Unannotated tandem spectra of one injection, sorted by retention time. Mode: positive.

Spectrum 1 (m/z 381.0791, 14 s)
<peak mz="155.0295" i="6"/>
<peak mz="161.0264" i="6"/>
<peak mz="164.0341" i="6"/>
<peak mz="170.0331" i="7"/>
<peak mz="173.0319" i="5"/>
<peak mz="191.0392" i="16"/>
<peak mz="200.0443" i="35"/>
<peak mz="203.0527" i="100"/>
<peak mz="204.0560" i="5"/>
<peak mz="209.0486" i="6"/>
<peak mz="219.0186" i="5"/>
<peak mz="381.0797" i="16"/>

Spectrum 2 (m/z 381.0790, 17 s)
<peak mz="116.0716" i="10"/>
<peak mz="127.0392" i="6"/>
<peak mz="128.0245" i="5"/>
<peak mz="146.0261" i="4"/>
<peak mz="155.0292" i="12"/>
<peak mz="161.0318" i="5"/>
<peak mz="170.0320" i="4"/>
<peak mz="177.0057" i="5"/>
<peak mz="179.0338" i="5"/>
<peak mz="182.0335" i="7"/>
<peak mz="191.0374" i="12"/>
<peak mz="200.0442" i="32"/>
<peak mz="201.0460" i="5"/>
<peak mz="203.0517" i="100"/>
<peak mz="209.0489" i="8"/>
<peak mz="381.0804" i="11"/>

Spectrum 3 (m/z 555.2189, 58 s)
<peak mz="146.0604" i="11"/>
<peak mz="188.0705" i="100"/>
<peak mz="189.0737" i="10"/>
<peak mz="205.0971" i="28"/>

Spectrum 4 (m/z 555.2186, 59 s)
<peak mz="146.0604" i="9"/>
<peak mz="159.0936" i="4"/>
<peak mz="188.0705" i="100"/>
<peak mz="189.0743" i="15"/>
<peak mz="205.0970" i="26"/>

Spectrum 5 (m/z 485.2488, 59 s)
<peak mz="144.0795" i="4"/>
<peak mz="146.0596" i="13"/>
<peak mz="159.0903" i="6"/>
<peak mz="162.0548" i="5"/>
<peak mz="188.0706" i="100"/>
<peak mz="189.0742" i="16"/>
<peak mz="205.0964" i="20"/>

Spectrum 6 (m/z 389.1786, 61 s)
<peak mz="117.0342" i="6"/>
<peak mz="145.0303" i="24"/>
<peak mz="149.0588" i="5"/>
<peak mz="177.0035" i="10"/>
<peak mz="177.0559" i="51"/>
<peak mz="178.0569" i="5"/>
<peak mz="203.0550" i="6"/>
<peak mz="387.1579" i="7"/>
<peak mz="389.1776" i="100"/>

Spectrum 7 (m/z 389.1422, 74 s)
<peak mz="145.0279" i="43"/>
<peak mz="146.0310" i="8"/>
<peak mz="162.0562" i="5"/>
<peak mz="177.0547" i="58"/>
<peak mz="178.0575" i="8"/>
<peak mz="185.0444" i="10"/>
<peak mz="227.0869" i="8"/>
<peak mz="230.0822" i="6"/>
<peak mz="279.0720" i="12"/>
<peak mz="297.0903" i="6"/>
<peak mz="327.1385" i="10"/>
<peak mz="387.1526" i="5"/>
<peak mz="389.1429" i="100"/>

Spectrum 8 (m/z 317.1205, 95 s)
<peak mz="105.0350" i="63"/>
<peak mz="106.0381" i="6"/>
<peak mz="145.0242" i="4"/>
<peak mz="149.0603" i="18"/>
<peak mz="317.1202" i="100"/>

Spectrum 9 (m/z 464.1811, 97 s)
<peak mz="175.0758" i="6"/>
<peak mz="187.1110" i="4"/>
<peak mz="203.1070" i="6"/>
<peak mz="217.1202" i="5"/>
<peak mz="229.1229" i="7"/>
<peak mz="247.1309" i="12"/>
<peak mz="265.1436" i="26"/>
<peak mz="266.1471" i="5"/>
<peak mz="287.1258" i="12"/>
<peak mz="305.1357" i="100"/>
<peak mz="306.1391" i="8"/>
<peak mz="339.1141" i="5"/>

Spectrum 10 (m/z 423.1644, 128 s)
<peak mz="145.0289" i="21"/>
<peak mz="177.0550" i="100"/>
<peak mz="248.1240" i="5"/>
<peak mz="265.1501" i="4"/>
<peak mz="343.1644" i="18"/>
<peak mz="423.1628" i="56"/>

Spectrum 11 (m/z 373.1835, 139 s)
<peak mz="193.0484" i="12"/>
<peak mz="193.1204" i="9"/>
<peak mz="195.1356" i="18"/>
<peak mz="199.1495" i="5"/>
<peak mz="201.0385" i="35"/>
<peak mz="201.1606" i="6"/>
<peak mz="203.0515" i="38"/>
<peak mz="371.1658" i="27"/>
<peak mz="373.1820" i="100"/>

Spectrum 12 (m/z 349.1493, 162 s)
<peak mz="81.0351" i="8"/>
<peak mz="85.0300" i="31"/>
<peak mz="97.0310" i="5"/>
<peak mz="99.0452" i="34"/>
<peak mz="103.0398" i="52"/>
<peak mz="109.0295" i="24"/>
<peak mz="127.0394" i="100"/>
<peak mz="128.0436" i="8"/>
<peak mz="145.0282" i="8"/>
<peak mz="145.0494" i="5"/>
<peak mz="177.0551" i="15"/>
<peak mz="187.0615" i="9"/>

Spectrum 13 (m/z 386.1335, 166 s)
<peak mz="85.0294" i="16"/>
<peak mz="99.0454" i="15"/>
<peak mz="103.0405" i="43"/>
<peak mz="109.0304" i="10"/>
<peak mz="127.0391" i="100"/>
<peak mz="128.0412" i="9"/>
<peak mz="145.0286" i="37"/>
<peak mz="145.0488" i="46"/>
<peak mz="157.0160" i="11"/>
<peak mz="160.0425" i="9"/>
<peak mz="177.0065" i="14"/>
<peak mz="177.0540" i="53"/>
<peak mz="185.0385" i="10"/>
<peak mz="217.0382" i="10"/>
<peak mz="219.0146" i="13"/>
<peak mz="237.0288" i="9"/>
<peak mz="271.0785" i="10"/>
<peak mz="279.0704" i="19"/>
<peak mz="297.0854" i="10"/>
<peak mz="321.0869" i="8"/>
<peak mz="327.1432" i="30"/>
<peak mz="329.1172" i="13"/>

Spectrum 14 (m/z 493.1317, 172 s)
<peak mz="85.0278" i="4"/>
<peak mz="163.0395" i="20"/>
<peak mz="164.0421" i="6"/>
<peak mz="177.0056" i="4"/>
<peak mz="185.0224" i="7"/>
<peak mz="185.0423" i="5"/>
<peak mz="219.0188" i="7"/>
<peak mz="237.0287" i="10"/>
<peak mz="255.0393" i="5"/>
<peak mz="264.0516" i="3"/>
<peak mz="272.0364" i="4"/>
<peak mz="273.0301" i="6"/>
<peak mz="279.0159" i="4"/>
<peak mz="291.0380" i="4"/>
<peak mz="331.0993" i="34"/>
<peak mz="332.1102" i="5"/>
<peak mz="363.0311" i="4"/>
<peak mz="381.0407" i="3"/>
<peak mz="399.0400" i="4"/>
<peak mz="491.2175" i="7"/>
<peak mz="493.1310" i="100"/>

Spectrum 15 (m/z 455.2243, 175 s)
<peak mz="159.1196" i="4"/>
<peak mz="203.0530" i="18"/>
<peak mz="453.2088" i="98"/>
<peak mz="455.2251" i="100"/>

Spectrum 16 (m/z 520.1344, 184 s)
<peak mz="193.0494" i="100"/>
<peak mz="194.0540" i="14"/>
<peak mz="215.0324" i="40"/>
<peak mz="216.0334" i="4"/>
<peak mz="233.0420" i="6"/>
<peak mz="238.1237" i="7"/>
<peak mz="253.1612" i="5"/>
<peak mz="256.1332" i="13"/>
<peak mz="331.0989" i="36"/>
<peak mz="377.0840" i="6"/>
<peak mz="411.0562" i="5"/>

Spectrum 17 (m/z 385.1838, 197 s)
<peak mz="85.0305" i="10"/>
<peak mz="91.0556" i="5"/>
<peak mz="97.0301" i="13"/>
<peak mz="109.0303" i="6"/>
<peak mz="123.0817" i="8"/>
<peak mz="125.0977" i="18"/>
<peak mz="127.0382" i="6"/>
<peak mz="133.0689" i="6"/>
<peak mz="137.0970" i="24"/>
<peak mz="145.0501" i="24"/>
<peak mz="147.0458" i="26"/>
<peak mz="149.0954" i="8"/>
<peak mz="175.0386" i="70"/>
<peak mz="187.1107" i="6"/>
<peak mz="201.0376" i="9"/>
<peak mz="205.1217" i="6"/>
<peak mz="207.0651" i="100"/>
<peak mz="207.1367" i="11"/>
<peak mz="208.0690" i="7"/>
<peak mz="223.1318" i="8"/>
<peak mz="351.1089" i="9"/>
<peak mz="385.1832" i="87"/>

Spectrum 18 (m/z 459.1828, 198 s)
<peak mz="182.0504" i="13"/>
<peak mz="208.0300" i="17"/>
<peak mz="243.0489" i="5"/>
<peak mz="287.0374" i="29"/>
<peak mz="289.0542" i="29"/>
<peak mz="327.0825" i="5"/>
<peak mz="371.1672" i="4"/>
<peak mz="413.1790" i="5"/>
<peak mz="415.1945" i="8"/>
<peak mz="456.2323" i="5"/>
<peak mz="457.1687" i="8"/>
<peak mz="457.2412" i="100"/>
<peak mz="459.1820" i="24"/>

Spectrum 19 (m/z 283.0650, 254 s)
<peak mz="98.9758" i="34"/>
<peak mz="116.9882" i="18"/>
<peak mz="129.0190" i="9"/>
<peak mz="131.0499" i="32"/>
<peak mz="134.9959" i="17"/>
<peak mz="147.0339" i="12"/>
<peak mz="158.9945" i="26"/>
<peak mz="159.0456" i="19"/>
<peak mz="161.0601" i="9"/>
<peak mz="168.0431" i="12"/>
<peak mz="173.0590" i="10"/>
<peak mz="177.0042" i="15"/>
<peak mz="177.0488" i="51"/>
<peak mz="186.0551" i="8"/>
<peak mz="187.0377" i="13"/>
<peak mz="189.0543" i="100"/>
<peak mz="190.0593" i="13"/>
<peak mz="201.0543" i="22"/>
<peak mz="203.1062" i="10"/>
<peak mz="243.1009" i="31"/>
<peak mz="244.1033" i="9"/>
<peak mz="265.0351" i="12"/>

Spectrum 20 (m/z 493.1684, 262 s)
<peak mz="145.0282" i="22"/>
<peak mz="146.0284" i="5"/>
<peak mz="162.0542" i="5"/>
<peak mz="177.0542" i="72"/>
<peak mz="178.0583" i="5"/>
<peak mz="219.0627" i="5"/>
<peak mz="247.0974" i="11"/>
<peak mz="257.1143" i="7"/>
<peak mz="269.1140" i="7"/>
<peak mz="275.1259" i="9"/>
<peak mz="283.1347" i="6"/>
<peak mz="293.1147" i="5"/>
<peak mz="311.1287" i="10"/>
<peak mz="313.1046" i="42"/>
<peak mz="314.1073" i="8"/>
<peak mz="331.1140" i="9"/>
<peak mz="332.1158" i="6"/>
<peak mz="353.1382" i="11"/>
<peak mz="371.1450" i="6"/>
<peak mz="411.1658" i="11"/>
<peak mz="478.1545" i="5"/>
<peak mz="493.1685" i="100"/>

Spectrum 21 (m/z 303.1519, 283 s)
<peak mz="186.0833" i="2"/>
<peak mz="189.0544" i="6"/>
<peak mz="191.0758" i="4"/>
<peak mz="197.0754" i="3"/>
<peak mz="207.0705" i="2"/>
<peak mz="212.0976" i="3"/>
<peak mz="221.1038" i="3"/>
<peak mz="227.1022" i="3"/>
<peak mz="240.1204" i="3"/>
<peak mz="243.1008" i="3"/>
<peak mz="250.1008" i="10"/>
<peak mz="256.1017" i="13"/>
<peak mz="265.1074" i="29"/>
<peak mz="266.1114" i="2"/>
<peak mz="279.1400" i="3"/>
<peak mz="280.1496" i="3"/>
<peak mz="285.1397" i="2"/>
<peak mz="288.1481" i="13"/>
<peak mz="289.1514" i="5"/>
<peak mz="294.1467" i="39"/>
<peak mz="301.1010" i="2"/>
<peak mz="303.1523" i="100"/>

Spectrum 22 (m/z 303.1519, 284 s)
<peak mz="186.0822" i="3"/>
<peak mz="189.0548" i="7"/>
<peak mz="191.0751" i="3"/>
<peak mz="197.0780" i="3"/>
<peak mz="212.1010" i="4"/>
<peak mz="218.0999" i="3"/>
<peak mz="226.0916" i="2"/>
<peak mz="243.1005" i="3"/>
<peak mz="250.1023" i="8"/>
<peak mz="256.1023" i="14"/>
<peak mz="265.1070" i="32"/>
<peak mz="266.1126" i="3"/>
<peak mz="274.1494" i="3"/>
<peak mz="280.1473" i="3"/>
<peak mz="285.1396" i="2"/>
<peak mz="288.1466" i="17"/>
<peak mz="289.0586" i="3"/>
<peak mz="289.1543" i="5"/>
<peak mz="294.1459" i="40"/>
<peak mz="295.1496" i="3"/>
<peak mz="301.1048" i="3"/>
<peak mz="303.1514" i="100"/>

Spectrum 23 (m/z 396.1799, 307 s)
<peak mz="84.0466" i="9"/>
<peak mz="84.0826" i="9"/>
<peak mz="85.0883" i="7"/>
<peak mz="93.0710" i="8"/>
<peak mz="107.0876" i="15"/>
<peak mz="112.0772" i="18"/>
<peak mz="121.1016" i="56"/>
<peak mz="126.0906" i="33"/>
<peak mz="127.0993" i="100"/>
<peak mz="128.1041" i="12"/>
<peak mz="135.1183" i="12"/>
<peak mz="136.1250" i="43"/>
<peak mz="147.1093" i="7"/>
<peak mz="152.1427" i="10"/>
<peak mz="180.1398" i="12"/>
<peak mz="195.1627" i="66"/>
<peak mz="196.1641" i="11"/>
<peak mz="203.0341" i="77"/>
<peak mz="204.0344" i="13"/>
<peak mz="240.0542" i="8"/>
<peak mz="378.1909" i="35"/>
<peak mz="379.1956" i="11"/>

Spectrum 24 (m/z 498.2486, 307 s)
<peak mz="144.1022" i="100"/>
<peak mz="145.1051" i="9"/>
<peak mz="297.2285" i="27"/>
<peak mz="298.2333" i="7"/>
<peak mz="498.2484" i="11"/>

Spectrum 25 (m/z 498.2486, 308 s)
<peak mz="144.1020" i="100"/>
<peak mz="145.1055" i="10"/>
<peak mz="297.2296" i="20"/>
<peak mz="298.2332" i="5"/>
<peak mz="498.2480" i="8"/>

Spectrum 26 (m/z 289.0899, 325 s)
<peak mz="161.0591" i="6"/>
<peak mz="219.0659" i="5"/>
<peak mz="230.0448" i="10"/>
<peak mz="245.0675" i="13"/>
<peak mz="273.0630" i="100"/>
<peak mz="274.0650" i="15"/>
<peak mz="289.0880" i="18"/>

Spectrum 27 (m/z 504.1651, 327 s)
<peak mz="167.0852" i="9"/>
<peak mz="195.0808" i="14"/>
<peak mz="197.0957" i="4"/>
<peak mz="244.0595" i="21"/>
<peak mz="272.0552" i="100"/>
<peak mz="273.0619" i="70"/>
<peak mz="274.0699" i="55"/>
<peak mz="275.0733" i="8"/>
<peak mz="463.2293" i="4"/>
<peak mz="468.1435" i="6"/>
<peak mz="486.1550" i="35"/>
<peak mz="487.1588" i="13"/>
<peak mz="504.1643" i="12"/>

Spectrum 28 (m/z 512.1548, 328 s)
<peak mz="177.0559" i="6"/>
<peak mz="259.0462" i="5"/>
<peak mz="274.0694" i="5"/>
<peak mz="283.0954" i="15"/>
<peak mz="287.0350" i="8"/>
<peak mz="288.0496" i="7"/>
<peak mz="289.0498" i="19"/>
<peak mz="302.0648" i="100"/>
<peak mz="303.0688" i="16"/>
<peak mz="330.0576" i="5"/>
<peak mz="423.2336" i="10"/>
<peak mz="465.2468" i="30"/>
<peak mz="466.2503" i="9"/>
<peak mz="494.1373" i="9"/>
<peak mz="509.2344" i="38"/>
<peak mz="510.2376" i="19"/>
<peak mz="512.1542" i="16"/>

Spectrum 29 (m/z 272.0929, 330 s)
<peak mz="202.0515" i="6"/>
<peak mz="228.0608" i="10"/>
<peak mz="229.0726" i="25"/>
<peak mz="230.0450" i="6"/>
<peak mz="231.0475" i="12"/>
<peak mz="240.0654" i="5"/>
<peak mz="256.0609" i="15"/>
<peak mz="257.0692" i="100"/>
<peak mz="258.0698" i="18"/>
<peak mz="259.0465" i="51"/>
<peak mz="272.0899" i="61"/>

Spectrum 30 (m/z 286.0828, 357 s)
<peak mz="135.0434" i="7"/>
<peak mz="168.0793" i="13"/>
<peak mz="180.0830" i="6"/>
<peak mz="181.0883" i="100"/>
<peak mz="182.0950" i="21"/>
<peak mz="194.0972" i="10"/>
<peak mz="195.1019" i="10"/>
<peak mz="196.1128" i="43"/>
<peak mz="197.1165" i="12"/>
<peak mz="201.0536" i="10"/>
<peak mz="209.0836" i="10"/>
<peak mz="212.0356" i="4"/>
<peak mz="224.1066" i="18"/>
<peak mz="230.0467" i="13"/>
<peak mz="242.0851" i="5"/>
<peak mz="245.0672" i="11"/>
<peak mz="248.0435" i="19"/>
<peak mz="257.0500" i="5"/>
<peak mz="266.1526" i="7"/>
<peak mz="273.0206" i="4"/>
<peak mz="273.0629" i="99"/>
<peak mz="274.0676" i="9"/>

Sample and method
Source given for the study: food metagenome
Mass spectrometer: maXis
Extract: ethanol
Material: polluted orange outer skin, washed (unexposed to air)
Method: dilution 5x
Dataset: GFOP - Food - Plate16 fruit/veg
